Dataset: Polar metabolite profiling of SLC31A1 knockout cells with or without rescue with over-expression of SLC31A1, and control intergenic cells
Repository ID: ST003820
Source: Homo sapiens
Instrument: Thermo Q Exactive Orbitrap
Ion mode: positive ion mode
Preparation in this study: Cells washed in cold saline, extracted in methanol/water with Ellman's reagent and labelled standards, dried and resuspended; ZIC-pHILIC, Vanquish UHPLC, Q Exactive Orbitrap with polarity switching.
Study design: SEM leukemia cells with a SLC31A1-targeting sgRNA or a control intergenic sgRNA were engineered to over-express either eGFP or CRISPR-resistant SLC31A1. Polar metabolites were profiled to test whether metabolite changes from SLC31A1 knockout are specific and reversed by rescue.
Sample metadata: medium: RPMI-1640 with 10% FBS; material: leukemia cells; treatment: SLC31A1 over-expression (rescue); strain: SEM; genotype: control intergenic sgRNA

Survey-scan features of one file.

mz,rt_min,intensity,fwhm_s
101.071,4.19,2.2e6,11
238.180,4.19,6.7e5,21
117.066,4.19,4.5e5,13
116.082,4.19,3.9e5,10
75.055,4.19,3.1e5,22
200.103,4.19,2.3e5,49
133.072,4.19,2.1e5,25
154.097,4.22,2.4e6,6
163.098,4.22,2.3e6,6
179.093,4.22,1.8e6,10
149.082,4.22,1.6e6,8
155.093,4.22,1.5e6,8
181.108,4.22,1.5e6,6
165.113,4.22,1.5e6,6
175.098,4.22,1.4e6,8
193.108,4.22,1.4e6,10
123.066,4.22,1.4e6,10
150.103,4.22,1.4e6,8
139.098,4.22,1.4e6,10
148.087,4.22,1.3e6,8
126.066,4.22,1.3e6,10
126.103,4.22,1.2e6,10
138.103,4.22,1.2e6,10
169.108,4.22,1.2e6,8
177.113,4.22,1.2e6,8
167.093,4.22,1.2e6,8
194.104,4.22,1.2e6,8
228.159,4.22,1.1e6,8
168.113,4.22,1.1e6,8
164.082,4.22,1.0e6,8
206.104,4.22,1.0e6,8
217.119,4.22,9.9e5,8
393.286,4.22,9.7e5,6
176.093,4.22,9.6e5,8
178.109,4.22,9.6e5,8
309.065,4.22,9.4e5,8
208.119,4.22,9.3e5,8
207.124,4.22,9.3e5,10
180.077,4.22,9.2e5,22
205.108,4.22,9.2e5,8
